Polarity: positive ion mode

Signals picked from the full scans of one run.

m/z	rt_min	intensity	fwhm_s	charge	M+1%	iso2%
621.608	17.22	9.1e1	6	-	-	-
500.394	17.22	8.3e1	9	-	-	-
443.328	17.22	1.3e2	12	-	-	-
717.565	17.22	1.1e2	3	-	-	-
380.320	17.22	8.2e1	7	-	-	-
472.371	17.22	7.0e1	14	-	-	-
756.625	17.22	6.7e1	7	-	-	-
377.296	17.22	6.7e1	5	-	-	-
748.581	17.22	6.0e1	3	-	-	-
993.832	17.22	5.5e1	8	-	-	-
1023.849	17.22	5.1e1	5	-	-	-
678.672	17.23	9.0e1	4	-	-	-
497.473	17.23	8.9e1	4	-	-	-
394.330	17.23	8.0e1	14	-	-	-
403.291	17.23	7.3e1	4	-	-	-
413.365	17.23	5.7e1	3	-	-	-
981.819	17.23	4.9e1	6	-	-	-
1038.877	17.23	4.9e1	5	-	-	-
649.582	17.24	1.5e2	4	-	-	-
474.380	17.24	1.0e2	3	-	-	-
460.362	17.24	8.9e1	11	-	-	-
724.609	17.24	8.7e1	4	-	-	-
729.590	17.24	7.0e1	6	-	-	-
1059.884	17.24	5.5e1	5	-	-	-
1009.855	17.24	4.8e1	6	-	-	-
512.403	17.25	1.6e2	18	-	-	-
1027.869	17.25	5.3e1	5	-	-	-
631.533	17.26	1.6e2	4	-	-	-
702.536	17.26	1.3e2	8	-	-	-
457.352	17.26	1.0e2	4	-	-	-
514.425	17.26	9.9e1	6	-	-	-
716.678	17.26	6.5e1	3	-	-	-
906.714	17.26	5.3e1	6	-	-	-
383.325	17.27	1.0e2	22	-	-	-
512.508	17.27	8.4e1	11	-	-	-
533.363	17.27	7.4e1	3	-	-	-
657.546	17.28	1.4e2	10	-	-	-
742.617	17.28	7.0e1	3	-	-	-
406.325	17.28	5.9e1	5	-	-	-
427.290	17.28	5.7e1	7	-	-	-
1049.872	17.28	5.7e1	7	-	-	-
413.373	17.28	5.2e1	6	-	-	-
629.525	17.28	1.6e2	14	-	-	-
518.434	17.28	1.6e2	15	-	-	-
685.568	17.28	1.1e2	12	-	-	-
726.616	17.28	1.1e2	7	-	-	-
385.282	17.28	5.6e1	6	-	-	-
1069.906	17.28	5.0e1	3	-	-	-
1056.909	17.28	3.9e1	4	-	-	-
700.590	17.29	1.6e2	8	-	-	-
662.620	17.29	1.6e2	9	-	-	-
625.519	17.29	1.4e2	7	-	-	-
659.521	17.29	1.3e2	4	-	-	-
426.382	17.29	6.7e1	6	-	-	-
754.640	17.29	6.5e1	5	-	-	-
377.305	17.29	5.9e1	5	-	-	-
1031.861	17.29	5.9e1	4	-	-	-
935.750	17.29	5.7e1	4	-	-	-
973.808	17.29	4.9e1	4	-	-	-
686.590	17.30	1.6e2	11	-	-	-
407.324	17.30	1.4e2	5	-	-	-
514.407	17.30	9.0e1	6	-	-	-
790.604	17.30	7.2e1	3	-	-	-
434.355	17.30	5.8e1	7	-	-	-
458.356	17.30	4.9e1	5	-	-	-
643.539	17.31	1.6e2	17	-	-	-
684.578	17.31	1.6e2	10	-	-	-
636.624	17.31	1.3e2	3	-	-	-
667.550	17.31	1.2e2	5	-	-	-
421.338	17.31	1.1e2	8	-	-	-
595.582	17.31	1.0e2	10	-	-	-
1001.830	17.31	5.3e1	5	-	-	-
1053.890	17.31	4.4e1	5	-	-	-
687.585	17.32	1.3e2	3	-	-	-
639.529	17.33	1.6e2	12	-	-	-
669.556	17.33	1.2e2	17	-	-	-
712.602	17.33	1.2e2	20	-	-	-
488.388	17.33	1.2e2	19	-	-	-
725.618	17.33	7.6e1	5	-	-	-
354.279	17.33	6.1e1	6	-	-	-
509.373	17.33	6.0e1	5	-	-	-
418.316	17.33	5.4e1	4	-	-	-
481.424	17.33	1.6e2	4	-	-	-
579.542	17.33	1.5e2	5	-	-	-
664.629	17.33	1.5e2	4	-	-	-
655.545	17.33	1.4e2	8	-	-	-
723.578	17.33	8.8e1	3	-	-	-
981.825	17.33	4.8e1	4	-	-	-
1003.845	17.33	4.5e1	4	-	-	-
699.590	17.34	1.1e2	4	-	-	-
273.159	17.34	9.3e1	3	-	-	-
500.403	17.34	9.2e1	6	-	-	-
661.494	17.34	8.5e1	5	-	-	-
671.556	17.35	1.4e2	22	-	-	-
457.343	17.35	8.9e1	12	-	-	-
736.548	17.35	8.3e1	4	-	-	-
402.289	17.35	5.9e1	7	-	-	-
683.566	17.36	1.2e2	3	-	-	-
678.568	17.36	1.0e2	4	-	-	-
741.603	17.36	7.3e1	3	-	-	-
951.774	17.36	5.1e1	5	-	-	-
427.297	17.36	5.1e1	8	-	-	-
613.509	17.37	1.6e2	14	-	-	-
698.593	17.37	1.3e2	16	-	-	-
609.598	17.37	1.0e2	4	-	-	-
694.680	17.37	7.7e1	9	-	-	-
427.385	17.37	6.5e1	17	-	-	-
530.438	17.38	1.3e2	5	-	-	-
668.570	17.38	1.2e2	13	-	-	-
568.468	17.38	1.2e2	8	-	-	-
405.308	17.38	1.2e2	4	-	-	-
747.544	17.38	1.1e2	5	-	-	-
539.513	17.38	1.1e2	5	-	-	-
511.389	17.38	1.0e2	17	-	-	-
992.762	17.38	6.6e1	3	-	-	-
788.601	17.38	6.0e1	7	-	-	-
555.451	17.39	1.6e2	8	-	-	-
629.521	17.39	1.4e2	4	-	-	-
511.478	17.39	1.4e2	7	-	-	-
540.430	17.39	1.1e2	4	-	-	-
486.382	17.39	9.6e1	10	-	-	-
704.680	17.39	7.5e1	8	-	-	-
702.661	17.39	6.8e1	3	-	-	-
706.707	17.39	6.1e1	4	-	-	-
707.490	17.39	5.8e1	3	-	-	-
718.693	17.39	5.8e1	4	-	-	-
613.504	17.39	1.6e2	7	-	-	-
649.585	17.39	1.5e2	7	-	-	-
631.529	17.39	1.5e2	4	-	-	-
596.502	17.39	1.2e2	5	-	-	-
676.651	17.39	1.1e2	4	-	-	-
612.164	17.39	7.7e1	4	-	-	-
464.395	17.40	1.5e2	34	-	-	-
417.308	17.40	1.4e2	39	-	-	-
667.566	17.40	1.2e2	4	-	-	-
701.564	17.40	1.1e2	7	-	-	-
380.321	17.40	7.1e1	7	-	-	-
367.304	17.40	5.3e1	5	-	-	-
541.441	17.41	1.6e2	12	-	-	-
492.423	17.41	1.4e2	5	-	-	-
712.597	17.41	1.3e2	6	-	-	-
391.287	17.41	1.3e2	13	-	-	-
476.391	17.41	1.2e2	8	-	-	-
502.401	17.41	1.2e2	11	-	-	-
703.552	17.41	1.1e2	3	-	-	-
474.377	17.41	1.1e2	12	-	-	-
683.551	17.41	1.1e2	7	-	-	-
383.329	17.41	8.9e1	6	-	-	-
436.370	17.41	8.9e1	4	-	-	-
724.620	17.41	8.3e1	6	-	-	-
402.281	17.41	4.9e1	5	-	-	-
979.818	17.41	4.5e1	3	-	-	-
699.575	17.42	1.3e2	7	-	-	-
713.589	17.42	1.0e2	7	-	-	-
413.371	17.42	6.4e1	4	-	-	-
406.317	17.42	6.2e1	13	-	-	-
906.720	17.42	6.0e1	4	-	-	-
768.656	17.42	5.9e1	4	-	-	-
923.719	17.42	4.4e1	4	-	-	-
653.534	17.43	1.1e2	5	-	-	-
905.695	17.43	8.7e1	4	-	-	-
716.542	17.43	7.9e1	6	-	-	-
446.333	17.43	7.4e1	4	-	-	-
921.735	17.43	5.8e1	6	-	-	-
788.614	17.43	5.7e1	3	-	-	-
584.599	17.43	4.2e1	4	-	-	-
832.645	17.43	4.2e1	5	-	-	-
860.662	17.44	1.6e2	4	1	65	-
660.604	17.44	1.4e2	2	-	-	-
664.647	17.44	1.3e2	5	-	-	-
862.686	17.44	6.6e1	5	-	-	-
874.680	17.44	6.4e1	4	-	-	-
442.404	17.44	5.0e1	6	-	-	-
1037.882	17.44	4.7e1	4	-	-	-
480.422	17.44	1.5e2	10	-	-	-
712.610	17.44	1.3e2	12	-	-	-
544.459	17.44	1.2e2	10	-	-	-
102.089	17.44	1.1e2	37	-	-	-
511.483	17.44	9.8e1	4	-	-	-
380.318	17.44	8.0e1	9	-	-	-
1009.842	17.44	5.1e1	7	-	-	-
758.211	17.45	1.6e2	6	-	-	-
405.310	17.45	1.3e2	25	-	-	-
429.310	17.45	1.3e2	16	-	-	-
821.594	17.45	9.3e1	5	1	67	-
755.613	17.45	7.0e1	6	-	-	-
830.647	17.45	6.5e1	6	-	-	-
523.377	17.45	6.4e1	5	-	-	-
313.228	17.45	6.3e1	10	-	-	-
700.578	17.46	1.7e2	4	-	-	-
512.501	17.46	9.3e1	6	-	-	-
403.295	17.46	7.5e1	18	-	-	-
472.365	17.46	6.4e1	6	-	-	-
336.287	17.46	4.7e1	5	-	-	-
703.556	17.47	1.4e2	3	-	-	-
469.427	17.47	1.3e2	4	-	-	-
726.619	17.47	1.2e2	7	-	-	-
758.578	17.47	6.5e1	5	-	-	-
708.493	17.47	6.2e1	4	-	-	-
772.229	17.47	5.5e1	13	-	-	-
911.733	17.47	4.2e1	5	-	-	-
670.567	17.48	1.6e2	21	-	-	-
686.582	17.48	1.6e2	5	-	-	-
657.542	17.48	1.4e2	10	-	-	-
452.394	17.48	1.3e2	4	-	-	-
466.404	17.48	1.3e2	5	-	-	-
777.568	17.48	1.2e2	6	-	-	-
760.213	17.48	1.2e2	12	-	-	-
711.595	17.48	1.0e2	12	-	-	-
582.471	17.48	1.0e2	6	-	-	-
763.514	17.48	7.2e1	2	-	-	-
761.206	17.48	7.2e1	7	-	-	-
786.621	17.48	6.9e1	4	-	-	-
470.439	17.48	6.9e1	8	-	-	-
426.376	17.48	6.0e1	8	-	-	-
995.817	17.48	5.2e1	5	-	-	-
668.578	17.49	1.2e2	4	-	-	-
721.561	17.49	9.5e1	5	-	-	-
756.646	17.49	8.6e1	8	-	-	-
749.527	17.49	7.9e1	4	-	-	-
582.573	17.50	1.3e2	3	-	-	-
397.335	17.50	1.1e2	28	-	-	-
514.419	17.50	1.0e2	5	-	-	-
647.518	17.50	9.5e1	4	-	-	-
710.602	17.50	8.6e1	4	-	-	-
483.451	17.50	8.3e1	3	-	-	-
498.487	17.50	6.8e1	5	-	-	-
716.678	17.50	5.5e1	7	-	-	-
770.635	17.50	5.5e1	8	-	-	-
1049.884	17.50	5.4e1	3	-	-	-
674.612	17.50	1.4e2	5	-	-	-
733.547	17.50	1.4e2	4	-	-	-
759.213	17.50	1.4e2	13	-	-	-
664.645	17.50	1.3e2	3	-	-	-
742.605	17.50	1.3e2	6	-	-	-
478.416	17.50	1.3e2	3	-	-	-
596.601	17.50	1.3e2	5	-	-	-
540.525	17.50	1.2e2	4	-	-	-
540.433	17.50	1.1e2	6	-	-	-
483.365	17.50	1.1e2	3	-	-	-
411.349	17.50	1.0e2	15	-	-	-
725.612	17.50	8.9e1	6	-	-	-
747.571	17.50	7.4e1	5	-	-	-
469.341	17.50	7.0e1	4	-	-	-
446.328	17.50	6.9e1	4	-	-	-
969.797	17.50	5.3e1	6	-	-	-
979.796	17.50	4.9e1	5	-	-	-
1021.847	17.50	4.8e1	4	-	-	-
663.470	17.51	1.0e2	13	-	-	-
474.381	17.51	9.4e1	4	-	-	-
793.551	17.51	8.1e1	5	-	-	-
722.614	17.51	7.3e1	4	-	-	-
741.620	17.51	6.8e1	6	-	-	-
788.603	17.51	6.3e1	7	-	-	-
367.308	17.51	5.3e1	9	-	-	-
629.526	17.52	1.5e2	10	-	-	-
423.348	17.52	1.3e2	13	-	-	-
526.522	17.52	9.3e1	12	-	-	-
647.607	17.52	8.3e1	5	-	-	-
861.677	17.52	4.8e1	6	-	-	-
673.567	17.53	1.2e2	11	-	-	-
761.218	17.53	6.2e1	5	-	-	-
654.558	17.54	1.6e2	7	-	-	-
510.475	17.54	1.4e2	4	-	-	-
450.382	17.54	1.1e2	9	-	-	-
457.349	17.54	8.3e1	3	-	-	-
731.548	17.54	5.9e1	3	-	-	-
418.322	17.54	4.6e1	4	-	-	-
702.545	17.55	1.6e2	23	1	72	-
655.548	17.55	1.3e2	7	-	-	-
726.613	17.55	1.2e2	15	-	-	-
965.788	17.55	6.1e1	7	-	-	-
782.650	17.55	5.8e1	3	-	-	-
444.331	17.55	5.1e1	7	-	-	-
354.281	17.55	4.5e1	7	-	-	-
701.588	17.55	1.2e2	8	-	-	-
554.447	17.55	9.3e1	5	-	-	-
763.551	17.55	8.9e1	3	-	-	-
953.779	17.55	5.3e1	8	-	-	-
645.506	17.56	1.6e2	4	-	-	-
611.514	17.56	1.5e2	3	-	-	-
476.396	17.56	1.2e2	8	-	-	-
746.572	17.56	1.0e2	4	-	-	-
690.658	17.56	1.0e2	4	-	-	-
448.361	17.56	7.4e1	4	-	-	-
995.827	17.56	4.8e1	3	1	100	-
291.246	17.56	4.6e1	9	-	-	-
102.088	17.57	1.1e2	8	-	-	-
409.346	17.57	1.0e2	5	-	-	-
723.597	17.57	6.6e1	3	-	-	-
420.329	17.57	6.2e1	8	-	-	-
639.531	17.58	1.6e2	5	-	-	-
466.409	17.58	1.3e2	6	-	-	-
455.332	17.58	6.9e1	3	-	-	-
1015.856	17.58	5.6e1	3	-	-	-
509.360	17.58	5.0e1	5	-	-	-
558.466	17.59	1.6e2	21	-	-	-
659.533	17.59	1.5e2	4	-	-	-
681.565	17.59	1.1e2	5	-	-	-
658.605	17.59	9.2e1	4	-	-	-
498.496	17.59	5.7e1	4	-	-	-
548.489	17.60	1.6e2	3	-	-	-
478.417	17.60	1.5e2	11	-	-	-
516.422	17.60	1.3e2	34	-	-	-
511.394	17.60	1.1e2	3	-	-	-
539.520	17.60	9.7e1	4	-	-	-
951.761	17.60	6.8e1	14	-	-	-
413.371	17.60	5.3e1	4	-	-	-
631.530	17.61	1.5e2	5	-	-	-
105.954	17.61	1.1e2	13	-	-	-
502.403	17.61	9.8e1	5	-	-	-
725.601	17.61	8.2e1	5	-	-	-
769.626	17.61	4.9e1	3	-	-	-
697.576	17.61	1.0e2	7	-	-	-
705.509	17.61	8.1e1	6	-	-	-
533.353	17.62	1.2e2	9	-	-	-
525.406	17.62	1.1e2	6	-	-	-
415.298	17.62	1.1e2	10	-	-	-
678.651	17.62	9.4e1	5	-	-	-
313.232	17.62	7.9e1	10	-	-	-
994.823	17.62	4.8e1	4	-	-	-
1011.859	17.62	4.8e1	8	-	-	-
613.508	17.63	1.5e2	4	-	-	-
662.634	17.63	1.3e2	6	-	-	-
610.611	17.63	1.2e2	9	-	-	-
525.495	17.63	1.2e2	13	-	-	-
554.547	17.63	1.1e2	4	-	-	-
217.101	17.63	9.6e1	28	-	-	-
722.591	17.63	8.2e1	4	-	-	-
665.658	17.63	6.9e1	7	-	-	-
743.575	17.63	6.2e1	5	-	-	-
526.512	17.64	9.3e1	3	-	-	-
484.474	17.64	5.9e1	4	-	-	-
490.398	17.65	1.4e2	6	-	-	-
492.428	17.65	1.4e2	5	-	-	-
682.598	17.65	1.3e2	4	-	-	-
671.545	17.66	1.6e2	7	-	-	-
518.434	17.66	1.5e2	9	-	-	-
273.162	17.66	1.2e2	26	-	-	-
446.330	17.66	9.1e1	14	-	-	-
402.280	17.66	6.0e1	8	-	-	-
494.436	17.66	1.6e2	18	-	-	-
625.523	17.66	1.4e2	10	-	-	-
366.314	17.66	1.3e2	11	-	-	-
790.235	17.66	1.3e2	3	1	79	-
721.564	17.66	1.1e2	6	-	-	-
466.412	17.66	1.1e2	6	-	-	-
744.570	17.66	7.3e1	6	-	-	-
1001.841	17.66	6.2e1	3	-	-	-
702.553	17.67	1.7e2	4	-	-	-
532.444	17.67	1.6e2	4	-	-	-
429.309	17.67	1.5e2	16	-	-	-
670.556	17.67	1.3e2	3	-	-	-
777.224	17.67	1.2e2	3	-	-	-
704.550	17.67	1.2e2	8	-	-	-
408.341	17.67	1.1e2	20	-	-	-
761.581	17.67	6.4e1	6	-	-	-
1027.858	17.67	6.4e1	3	-	-	-
495.354	17.67	6.3e1	5	-	-	-
368.297	17.67	5.9e1	9	-	-	-
466.406	17.68	1.5e2	12	-	-	-
698.583	17.68	1.5e2	5	-	-	-
492.421	17.68	1.4e2	17	-	-	-
669.551	17.68	1.4e2	7	-	-	-
650.634	17.68	1.3e2	4	-	-	-
705.535	17.68	1.2e2	5	-	-	-
696.592	17.68	1.1e2	9	-	-	-
688.639	17.68	9.9e1	8	-	-	-
755.615	17.68	8.5e1	5	-	-	-
745.581	17.68	7.6e1	10	-	-	-
937.770	17.68	4.7e1	4	-	-	-
530.434	17.69	1.5e2	5	-	-	-
712.599	17.69	1.4e2	15	-	-	-
669.542	17.69	1.3e2	5	-	-	-
500.396	17.69	1.1e2	9	-	-	-
746.580	17.69	9.2e1	7	-	-	-
422.352	17.69	8.9e1	36	-	-	-
725.610	17.69	8.6e1	3	-	-	-
727.602	17.69	8.3e1	12	-	-	-
953.792	17.69	6.1e1	4	-	-	-
995.827	17.69	5.9e1	6	-	-	-
406.321	17.69	5.6e1	5	-	-	-
452.391	17.70	1.6e2	15	-	-	-
525.489	17.70	1.6e2	4	-	-	-
673.555	17.70	1.5e2	7	-	-	-
540.536	17.70	1.3e2	7	-	-	-
497.381	17.70	1.2e2	7	-	-	-
450.379	17.70	1.2e2	3	-	-	-
581.569	17.70	9.8e1	9	-	-	-
710.580	17.70	9.2e1	5	-	-	-
733.551	17.70	8.8e1	6	-	-	-
751.525	17.70	7.7e1	4	-	-	-
472.372	17.70	7.3e1	11	-	-	-
1045.874	17.70	6.9e1	6	-	-	-
971.824	17.70	6.3e1	3	-	-	-
989.818	17.70	6.3e1	7	-	-	-
702.678	17.70	5.4e1	6	-	-	-
354.277	17.70	4.9e1	5	-	-	-
716.695	17.70	4.7e1	4	-	-	-
657.547	17.71	1.4e2	12	-	-	-
